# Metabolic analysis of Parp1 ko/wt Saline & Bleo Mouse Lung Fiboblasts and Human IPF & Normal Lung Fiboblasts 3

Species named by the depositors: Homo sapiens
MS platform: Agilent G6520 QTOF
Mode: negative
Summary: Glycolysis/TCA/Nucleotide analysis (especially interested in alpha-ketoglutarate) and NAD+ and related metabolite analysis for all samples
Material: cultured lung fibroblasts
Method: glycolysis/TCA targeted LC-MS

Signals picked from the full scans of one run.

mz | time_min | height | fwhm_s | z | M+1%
241.216 | 4.59 | 2.6e3 | 108 | - | -
297.245 | 4.64 | 1.3e3 | 26 | - | -
154.946 | 4.66 | 1.4e3 | 188 | - | -
285.100 | 4.70 | 3.4e3 | 458 | - | -
209.068 | 4.72 | 1.3e3 | 34 | - | -
227.201 | 4.85 | 3.7e3 | 26 | 1 | 20
1008.004 | 4.94 | 1.2e3 | 39 | - | -
261.057 | 4.95 | 4.6e3 | 567 | - | -
248.044 | 4.97 | 1.9e3 | 13 | - | -
150.934 | 4.99 | 1.2e3 | 50 | - | -
269.241 | 5.04 | 1.2e3 | 33 | - | -
305.019 | 5.14 | 1.4e3 | 53 | - | -
248.043 | 5.17 | 2.2e3 | 85 | - | -
208.934 | 5.30 | 1.4e3 | 232 | - | -
199.169 | 5.32 | 1.4e3 | 32 | - | -
171.137 | 5.33 | 2.8e3 | 81 | - | -
881.023 | 5.33 | 2.2e3 | 71 | - | -
263.055 | 5.35 | 1.5e3 | 8 | - | -
217.002 | 5.43 | 3.4e3 | 110 | - | -
194.905 | 5.43 | 1.5e3 | 39 | - | -
253.216 | 5.50 | 1.4e3 | 50 | - | -
263.052 | 5.53 | 1.6e3 | 16 | - | -
208.071 | 5.62 | 1.6e3 | 137 | - | -
258.920 | 5.63 | 1.2e3 | 59 | - | -
274.051 | 5.70 | 1.7e3 | 192 | - | -
253.216 | 5.73 | 1.4e3 | 17 | - | -
693.969 | 5.73 | 1.4e3 | 22 | - | -
305.020 | 5.73 | 1.2e3 | 22 | - | -
113.022 | 5.73 | 1.2e3 | 6 | - | -
241.216 | 5.77 | 2.1e3 | 90 | - | -
263.053 | 5.80 | 1.6e3 | 24 | - | -
856.979 | 5.86 | 1.8e3 | 174 | - | -
1008.002 | 5.86 | 1.4e3 | 200 | - | -
1046.009 | 5.86 | 1.2e3 | 8 | - | -
151.051 | 5.86 | 1.1e3 | 5 | - | -
281.250 | 5.86 | 1.1e3 | 8 | - | -
305.247 | 6.05 | 1.2e3 | 9 | - | -
715.975 | 6.06 | 1.2e3 | 27 | 1 | 38
253.217 | 6.08 | 1.3e3 | 27 | - | -
305.018 | 6.10 | 1.2e3 | 43 | - | -
208.072 | 6.16 | 1.2e3 | 8 | - | -
121.033 | 6.26 | 1.4e3 | 53 | - | -
176.989 | 6.31 | 1.2e3 | 30 | - | -
121.034 | 6.35 | 1.1e3 | 13 | - | -
263.052 | 6.40 | 1.7e3 | 27 | - | -
116.969 | 6.41 | 1.7e3 | 6 | - | -
284.264 | 6.49 | 1.4e3 | 8 | - | -
194.905 | 6.58 | 1.6e3 | 160 | - | -
208.071 | 6.79 | 1.6e3 | 39 | - | -
263.053 | 6.81 | 2.2e3 | 49 | - | -
258.920 | 6.96 | 1.3e3 | 28 | - | -
171.135 | 7.04 | 1.9e3 | 9 | - | -
345.088 | 7.04 | 1.3e3 | 131 | - | -
157.122 | 7.07 | 4.0e3 | 122 | - | -
284.269 | 7.11 | 1.3e3 | 8 | - | -
253.216 | 7.12 | 1.2e3 | 68 | - | -
116.971 | 7.16 | 1.4e3 | 89 | - | -
241.217 | 7.21 | 2.0e3 | 104 | - | -
116.928 | 7.26 | 1.1e3 | 108 | - | -
171.101 | 7.37 | 1.2e3 | 14 | - | -
143.106 | 7.42 | 2.0e3 | 58 | - | -
469.362 | 7.47 | 1.1e3 | 18 | 1 | 45
208.070 | 7.49 | 1.6e3 | 90 | - | -
207.069 | 7.61 | 1.1e4 | 487 | - | -
227.200 | 7.61 | 1.7e3 | 24 | - | -
175.042 | 7.67 | 1.4e4 | 494 | 1 | 15
284.268 | 7.67 | 1.6e3 | 9 | - | -
171.101 | 7.70 | 1.3e3 | 80 | - | -
715.971 | 7.70 | 1.2e3 | 108 | - | -
693.970 | 7.70 | 1.2e3 | 86 | - | -
796.021 | 7.70 | 1.1e3 | 77 | - | -
284.265 | 7.74 | 1.8e3 | 49 | - | -
935.959 | 7.74 | 1.5e3 | 5 | - | -
121.033 | 7.74 | 1.4e3 | 96 | - | -
253.217 | 7.74 | 1.3e3 | 47 | - | -
274.052 | 7.77 | 1.4e3 | 7 | - | -
129.091 | 7.80 | 1.5e3 | 39 | - | -
345.087 | 7.80 | 1.2e3 | 21 | - | -
281.245 | 7.84 | 1.3e3 | 11 | - | -
171.137 | 8.09 | 1.9e3 | 52 | - | -
115.075 | 8.15 | 2.0e3 | 26 | - | -
345.084 | 8.15 | 1.2e3 | 7 | - | -
263.052 | 8.19 | 1.7e3 | 39 | - | -
253.215 | 8.23 | 1.3e3 | 20 | - | -
345.091 | 8.23 | 1.1e3 | 6 | - | -
193.053 | 8.32 | 2.7e3 | 353 | - | -
242.175 | 8.50 | 9.5e3 | 18 | 1 | 17
176.044 | 8.50 | 1.9e3 | 126 | - | -
278.151 | 8.50 | 1.6e3 | 17 | - | -
208.072 | 8.50 | 1.1e3 | 6 | - | -
278.154 | 8.52 | 1.5e3 | 14 | - | -
881.027 | 8.70 | 1.5e3 | 15 | 1 | 29
208.071 | 8.75 | 1.6e3 | 72 | - | -
154.946 | 8.78 | 1.3e3 | 176 | - | -
227.201 | 8.80 | 1.8e3 | 59 | - | -
305.018 | 8.80 | 1.1e3 | 21 | - | -
228.160 | 8.96 | 1.6e3 | 20 | - | -
122.031 | 9.08 | 1.7e3 | 8 | - | -
77.039 | 9.10 | 1.7e3 | 18 | - | -
121.029 | 9.15 | 1.8e4 | 16 | 1 | 10
171.137 | 9.15 | 2.0e3 | 145 | - | -
124.007 | 9.16 | 2.3e3 | 16 | - | -
253.214 | 9.16 | 1.4e3 | 13 | - | -
241.217 | 9.20 | 1.9e3 | 175 | - | -
1042.037 | 9.23 | 2.2e3 | 47 | 1 | 29
253.217 | 9.25 | 1.2e3 | 54 | - | -
274.051 | 9.35 | 2.0e3 | 95 | - | -
227.201 | 9.35 | 1.5e3 | 182 | - | -
1005.969 | 9.35 | 1.3e3 | 104 | - | -
171.101 | 9.41 | 1.1e3 | 22 | - | -
305.019 | 9.61 | 1.2e3 | 43 | - | -
143.107 | 9.63 | 1.5e3 | 104 | - | -
256.236 | 9.66 | 2.4e3 | 235 | - | -
263.052 | 9.74 | 1.6e3 | 99 | - | -
345.088 | 9.79 | 1.4e3 | 197 | - | -
115.076 | 9.89 | 1.6e3 | 39 | - | -
171.102 | 9.94 | 1.3e3 | 5 | - | -
274.051 | 10.01 | 1.8e3 | 54 | - | -
299.005 | 10.06 | 1.1e3 | 26 | - | -
755.983 | 10.26 | 1.1e3 | 53 | - | -
249.036 | 10.27 | 7.1e3 | 483 | 1 | 13
248.043 | 10.31 | 2.2e3 | 335 | - | -
263.051 | 10.31 | 1.7e3 | 36 | - | -
305.020 | 10.31 | 1.4e3 | 40 | - | -
316.061 | 10.31 | 1.1e3 | 169 | - | -
281.248 | 10.32 | 1.2e3 | 47 | - | -
984.000 | 10.46 | 1.7e3 | 12 | 1 | 31
176.045 | 10.51 | 1.2e3 | 26 | - | -
250.039 | 10.52 | 1.1e3 | 35 | - | -
263.055 | 10.74 | 1.2e3 | 7 | - | -
154.946 | 10.77 | 1.5e3 | 60 | - | -
210.934 | 10.79 | 1.2e3 | 13 | - | -
263.053 | 10.89 | 1.5e3 | 45 | - | -
857.973 | 10.90 | 1.3e3 | 140 | - | -
274.051 | 11.07 | 1.8e3 | 73 | 1 | 21
176.043 | 11.20 | 1.4e3 | 37 | - | -
984.006 | 11.35 | 1.4e3 | 50 | - | -
176.044 | 11.42 | 1.2e3 | 87 | - | -
210.933 | 11.42 | 1.2e3 | 26 | - | -
193.053 | 11.47 | 1.6e3 | 84 | - | -
121.031 | 11.58 | 1.1e3 | 103 | - | -
263.051 | 11.62 | 1.4e3 | 55 | - | -
959.976 | 11.62 | 1.2e3 | 29 | - | -
217.002 | 11.72 | 4.4e3 | 435 | - | -
284.267 | 11.72 | 1.4e3 | 78 | - | -
345.087 | 11.72 | 1.2e3 | 45 | - | -
274.049 | 11.80 | 1.5e3 | 24 | - | -
163.024 | 11.81 | 1.5e3 | 19 | - | -
210.930 | 11.90 | 1.3e3 | 31 | - | -
959.990 | 11.91 | 2.5e3 | 10 | - | -
285.098 | 11.91 | 1.5e3 | 27 | - | -
171.136 | 11.91 | 1.2e3 | 48 | - | -
984.013 | 11.91 | 1.1e3 | 13 | - | -
210.933 | 12.11 | 1.3e3 | 10 | - | -
984.001 | 12.21 | 1.3e3 | 26 | - | -
285.100 | 12.25 | 1.4e3 | 29 | - | -
59.014 | 12.41 | 5.1e3 | 118 | - | -
194.905 | 12.41 | 1.2e3 | 19 | - | -
959.980 | 12.43 | 1.5e3 | 91 | - | -
141.016 | 12.46 | 1.6e4 | 118 | - | -
241.217 | 12.48 | 1.3e3 | 124 | - | -
284.266 | 12.58 | 1.2e3 | 26 | - | -
171.134 | 12.61 | 1.2e3 | 12 | - | -
984.008 | 12.64 | 1.2e3 | 28 | - | -
154.947 | 12.66 | 1.3e3 | 12 | - | -
176.984 | 12.71 | 1.5e3 | 83 | - | -
116.971 | 13.01 | 1.7e3 | 102 | - | -
115.075 | 13.04 | 1.2e3 | 57 | - | -
284.270 | 13.04 | 1.2e3 | 5 | - | -
984.004 | 13.12 | 1.3e3 | 47 | - | -
232.924 | 13.21 | 1.4e3 | 35 | - | -
261.056 | 13.26 | 2.9e3 | 164 | - | -
142.020 | 13.27 | 1.1e3 | 13 | - | -
285.099 | 13.37 | 1.5e3 | 126 | - | -
135.894 | 13.41 | 1.2e3 | 33 | - | -
197.806 | 13.41 | 1.2e3 | 15 | - | -
274.051 | 13.67 | 1.4e3 | 105 | - | -
171.137 | 13.75 | 1.2e3 | 139 | - | -
284.267 | 13.79 | 1.2e3 | 56 | - | -
959.979 | 13.84 | 1.4e3 | 20 | - | -
274.051 | 13.85 | 1.4e3 | 24 | - | -
263.053 | 13.87 | 1.2e3 | 39 | - | -
197.808 | 13.92 | 1.2e3 | 27 | - | -
195.810 | 14.17 | 1.1e3 | 55 | - | -
197.806 | 14.23 | 1.2e3 | 85 | - | -
227.201 | 14.23 | 1.2e3 | 43 | - | -
258.920 | 14.25 | 1.2e3 | 59 | - | -
959.986 | 14.30 | 2.0e3 | 20 | - | -
345.086 | 14.48 | 1.1e3 | 11 | - | -
325.015 | 14.50 | 1.5e3 | 10 | - | -
284.267 | 14.50 | 1.2e3 | 59 | - | -
128.035 | 14.52 | 1.7e3 | 66 | - | -
274.051 | 14.53 | 1.4e3 | 26 | - | -
578.027 | 14.65 | 1.2e3 | 17 | - | -
540.052 | 14.67 | 2.8e4 | 16 | 1 | 20
662.100 | 14.67 | 8.5e3 | 15 | 1 | 27
698.075 | 14.67 | 1.2e3 | 16 | 1 | 40
720.060 | 14.68 | 2.0e3 | 12 | - | -
576.029 | 14.70 | 3.1e3 | 16 | 1 | 25
722.057 | 14.70 | 1.1e3 | 14 | - | -
959.980 | 15.06 | 1.9e3 | 37 | - | -
234.921 | 15.08 | 1.5e3 | 52 | - | -
274.051 | 15.08 | 1.2e3 | 61 | - | -
248.041 | 15.08 | 1.2e3 | 16 | - | -
174.953 | 15.11 | 1.7e3 | 102 | - | -
285.101 | 15.15 | 1.1e3 | 17 | - | -
256.233 | 15.16 | 1.4e3 | 16 | - | -
325.017 | 15.23 | 1.4e3 | 67 | - | -
258.921 | 15.23 | 1.2e3 | 21 | - | -
284.268 | 15.28 | 1.2e3 | 24 | - | -
755.983 | 15.34 | 1.2e3 | 81 | - | -
250.979 | 15.34 | 1.1e3 | 28 | - | -
325.020 | 15.41 | 1.5e3 | 15 | - | -
984.004 | 15.46 | 1.3e3 | 119 | - | -
249.034 | 15.51 | 3.2e3 | 107 | - | -
288.908 | 15.61 | 2.0e3 | 50 | - | -
233.923 | 15.63 | 1.1e3 | 41 | - | -
197.806 | 15.64 | 1.2e3 | 58 | - | -
209.932 | 15.64 | 1.1e3 | 21 | - | -
487.283 | 15.66 | 1.4e3 | 155 | - | -
171.101 | 15.66 | 1.2e3 | 35 | - | -
959.991 | 15.69 | 2.6e3 | 5 | - | -
325.016 | 15.73 | 1.5e3 | 86 | - | -
241.216 | 15.73 | 1.2e3 | 114 | - | -
256.236 | 15.76 | 1.7e3 | 24 | - | -
312.906 | 15.79 | 1.1e3 | 26 | - | -
209.934 | 15.84 | 1.4e3 | 31 | - | -
233.924 | 15.84 | 1.1e3 | 16 | - | -
288.909 | 15.86 | 2.4e3 | 76 | - | -
234.922 | 15.86 | 1.4e3 | 24 | - | -
959.980 | 15.91 | 1.6e3 | 30 | - | -
232.924 | 15.94 | 6.2e3 | 122 | - | -
241.217 | 15.99 | 1.2e3 | 31 | - | -
208.934 | 16.02 | 8.7e3 | 131 | - | -
284.266 | 16.06 | 1.1e3 | 43 | - | -
330.918 | 16.09 | 1.2e3 | 8 | - | -
256.235 | 16.27 | 2.0e3 | 125 | - | -
983.999 | 16.27 | 1.2e3 | 21 | - | -
209.934 | 16.31 | 1.2e3 | 9 | - | -
286.911 | 16.37 | 4.3e3 | 120 | - | -
306.075 | 16.41 | 4.7e3 | 24 | 1 | 14
209.933 | 16.46 | 1.2e3 | 50 | - | -
312.906 | 16.47 | 1.2e3 | 24 | - | -
706.997 | 16.51 | 1.4e3 | 9 | - | -
136.891 | 16.52 | 2.1e3 | 98 | - | -
233.923 | 16.59 | 1.4e3 | 46 | - | -
336.897 | 16.65 | 1.2e3 | 79 | - | -
258.920 | 16.69 | 2.2e3 | 84 | - | -
210.931 | 16.70 | 4.2e3 | 162 | - | -
173.957 | 16.70 | 1.3e3 | 19 | - | -
309.100 | 16.77 | 1.9e3 | 13 | - | -
330.917 | 16.79 | 1.3e3 | 54 | - | -
174.043 | 16.80 | 1.1e3 | 10 | - | -
959.982 | 16.84 | 1.7e3 | 35 | - | -
187.097 | 16.85 | 1.7e3 | 15 | - | -
174.955 | 16.85 | 1.1e3 | 29 | - | -
117.018 | 16.92 | 5.4e3 | 12 | - | -
115.003 | 16.95 | 1.0e4 | 12 | - | -
71.014 | 16.95 | 2.2e3 | 13 | - | -
857.972 | 16.97 | 1.4e3 | 54 | - | -
133.014 | 16.99 | 4.7e4 | 13 | 1 | 6
236.987 | 17.04 | 3.9e3 | 16 | - | -
314.964 | 17.04 | 2.2e3 | 16 | - | -
241.215 | 17.04 | 1.2e3 | 85 | - | -
542.067 | 17.07 | 3.7e3 | 13 | 1 | 22
173.005 | 17.07 | 2.2e3 | 14 | - | -
229.012 | 17.09 | 1.1e4 | 12 | - | -
138.978 | 17.09 | 2.2e3 | 15 | - | -
459.030 | 17.09 | 1.5e3 | 7 | - | -
384.965 | 17.10 | 2.7e3 | 8 | - | -
495.060 | 17.10 | 1.7e3 | 9 | - | -
306.990 | 17.12 | 2.6e3 | 8 | - | -
343.018 | 17.12 | 1.9e3 | 9 | - | -
265.042 | 17.13 | 2.9e4 | 14 | - | -
420.997 | 17.13 | 1.5e3 | 10 | - | -
207.014 | 17.15 | 2.7e3 | 14 | - | -
264.040 | 17.15 | 2.0e3 | 13 | - | -
531.090 | 17.15 | 1.6e3 | 9 | - | -
336.999 | 17.15 | 1.1e3 | 14 | - | -
289.032 | 17.17 | 1.4e4 | 13 | 1 | 9
96.969 | 17.17 | 5.2e3 | 15 | - | -
525.069 | 17.17 | 2.3e3 | 11 | - | -
356.989 | 17.17 | 2.1e3 | 10 | - | -
285.100 | 17.17 | 1.4e3 | 38 | - | -
259.021 | 17.18 | 2.1e4 | 16 | 1 | 8
363.009 | 17.18 | 3.8e3 | 8 | - | -
199.000 | 17.18 | 1.3e3 | 12 | - | -
698.121 | 17.18 | 1.1e3 | 14 | - | -
174.943 | 17.20 | 2.6e3 | 8 | - | -
326.979 | 17.20 | 2.0e3 | 9 | - | -
386.999 | 17.20 | 1.4e3 | 11 | - | -
348.905 | 17.20 | 1.2e3 | 13 | - | -
252.914 | 17.25 | 4.4e3 | 11 | - | -
784.147 | 17.30 | 3.4e4 | 13 | 1 | 30
288.947 | 17.30 | 6.7e3 | 9 | - | -
391.569 | 17.30 | 3.4e3 | 12 | 2 | 44
198.953 | 17.30 | 1.5e3 | 7 | - | -
288.949 | 17.32 | 6.0e3 | 9 | - | -
287.951 | 17.32 | 1.7e3 | 10 | - | -
366.924 | 17.33 | 1.5e3 | 10 | - | -
331.554 | 17.33 | 1.1e3 | 14 | - | -
664.115 | 17.35 | 3.4e4 | 12 | 1 | 28
284.266 | 17.37 | 1.2e3 | 114 | - | -
686.098 | 17.38 | 1.4e3 | 14 | 1 | 35
959.980 | 17.47 | 1.3e3 | 9 | - | -
346.055 | 17.48 | 2.9e3 | 12 | - | -
121.029 | 17.55 | 1.7e3 | 20 | - | -
165.018 | 17.57 | 1.1e3 | 17 | - | -
174.955 | 17.58 | 1.6e3 | 12 | - | -
487.283 | 17.62 | 1.3e3 | 45 | - | -
234.921 | 17.65 | 1.1e3 | 18 | - | -
232.924 | 17.67 | 5.8e3 | 100 | - | -
330.914 | 17.71 | 1.2e3 | 13 | 1 | 28
261.056 | 17.73 | 1.9e3 | 17 | - | -
136.935 | 17.73 | 1.3e3 | 66 | - | -
1176.233 | 17.75 | 1.2e3 | 49 | - | -
234.920 | 17.76 | 1.4e3 | 85 | - | -
959.975 | 17.81 | 1.3e3 | 9 | - | -
312.906 | 17.83 | 1.6e3 | 85 | - | -
174.950 | 17.86 | 2.2e3 | 20 | - | -
249.034 | 17.93 | 2.3e3 | 12 | - | -
336.897 | 17.95 | 1.1e3 | 53 | - | -
217.002 | 17.98 | 4.3e3 | 559 | - | -
261.059 | 18.00 | 2.0e3 | 17 | - | -
330.917 | 18.00 | 1.5e3 | 79 | - | -
174.952 | 18.01 | 1.9e3 | 31 | - | -
286.911 | 18.03 | 3.7e3 | 99 | - | -
984.007 | 18.03 | 1.4e3 | 109 | - | -
209.933 | 18.08 | 1.4e3 | 49 | - | -
256.236 | 18.10 | 1.4e3 | 28 | - | -
288.909 | 18.18 | 2.1e3 | 89 | - | -
135.894 | 18.18 | 1.5e3 | 17 | - | -
193.054 | 18.18 | 1.1e3 | 60 | - | -
134.894 | 18.20 | 1.3e4 | 17 | - | -
194.905 | 18.20 | 1.0e4 | 23 | - | -
136.935 | 18.20 | 1.9e3 | 84 | - | -
171.102 | 18.20 | 1.1e3 | 11 | - | -
136.891 | 18.21 | 4.7e3 | 16 | 1 | 15
285.099 | 18.21 | 1.2e3 | 64 | - | -
195.905 | 18.25 | 1.9e3 | 24 | - | -
272.882 | 18.26 | 2.7e3 | 17 | - | -
176.895 | 18.26 | 1.7e3 | 19 | - | -
196.903 | 18.26 | 1.3e3 | 19 | - | -
116.927 | 18.28 | 1.5e3 | 21 | - | -
984.001 | 18.31 | 1.4e3 | 44 | - | -
116.970 | 18.43 | 1.3e3 | 54 | - | -
362.049 | 18.44 | 2.9e4 | 13 | 1 | 13
440.026 | 18.46 | 1.3e3 | 12 | - | -
284.266 | 18.51 | 1.3e3 | 59 | - | -
285.097 | 18.58 | 1.4e3 | 21 | - | -
256.234 | 18.58 | 1.2e3 | 17 | - | -
174.955 | 18.59 | 1.5e3 | 8 | - | -
249.036 | 18.63 | 2.2e3 | 86 | - | -
258.920 | 18.64 | 2.6e3 | 107 | - | -
487.283 | 18.64 | 1.6e3 | 74 | - | -
209.933 | 18.64 | 1.4e3 | 35 | - | -
691.969 | 18.64 | 1.1e3 | 13 | - | -
312.909 | 18.69 | 1.6e3 | 14 | - | -
174.954 | 18.71 | 1.5e3 | 20 | - | -
288.911 | 18.73 | 1.6e3 | 8 | - | -
256.237 | 18.74 | 1.2e3 | 7 | - | -
210.931 | 18.78 | 4.0e3 | 105 | - | -
249.036 | 18.81 | 2.4e3 | 28 | - | -
959.977 | 18.81 | 1.2e3 | 7 | - | -
343.071 | 18.83 | 5.9e3 | 16 | 1 | 25
517.036 | 18.83 | 1.2e3 | 22 | 1 | 35
292.888 | 18.83 | 1.1e3 | 16 | - | -
208.934 | 18.88 | 8.9e3 | 103 | - | -
285.097 | 18.92 | 1.2e3 | 22 | - | -
288.911 | 18.94 | 1.9e3 | 11 | - | -
312.905 | 18.97 | 1.1e3 | 14 | - | -
275.016 | 19.01 | 1.5e4 | 12 | - | -
249.033 | 19.11 | 1.6e3 | 25 | - | -
173.008 | 19.14 | 1.3e4 | 15 | 1 | 8
129.019 | 19.14 | 3.7e3 | 17 | - | -
117.018 | 19.14 | 3.2e3 | 15 | - | -
372.970 | 19.14 | 1.9e3 | 29 | - | -
191.019 | 19.16 | 1.2e5 | 17 | 1 | 6
294.993 | 19.16 | 5.8e3 | 16 | 1 | 14
154.997 | 19.16 | 3.0e3 | 16 | - | -
147.029 | 19.16 | 2.3e3 | 13 | - | -
111.008 | 19.16 | 2.2e3 | 21 | - | -
293.995 | 19.16 | 1.7e3 | 12 | - | -
764.048 | 19.16 | 1.2e3 | 13 | 1 | 29
742.066 | 19.19 | 2.0e4 | 14 | 1 | 31
620.018 | 19.19 | 6.2e3 | 13 | 1 | 22
309.506 | 19.19 | 2.4e3 | 10 | 2 | 22
116.972 | 19.22 | 1.1e3 | 34 | - | -
196.036 | 19.26 | 3.6e3 | 18 | - | -
300.015 | 19.26 | 2.1e3 | 25 | - | -
193.034 | 19.26 | 1.5e3 | 5 | - | -
197.039 | 19.29 | 1.2e5 | 16 | - | -
116.025 | 19.29 | 1.5e4 | 16 | - | -
301.012 | 19.29 | 7.0e3 | 23 | - | -
179.028 | 19.29 | 2.4e3 | 15 | - | -
199.043 | 19.29 | 2.1e3 | 16 | - | -
174.952 | 19.29 | 1.5e3 | 11 | - | -
285.100 | 19.29 | 1.2e3 | 49 | - | -
90.018 | 19.31 | 1.2e3 | 16 | - | -
378.989 | 19.32 | 5.9e3 | 16 | 1 | 16
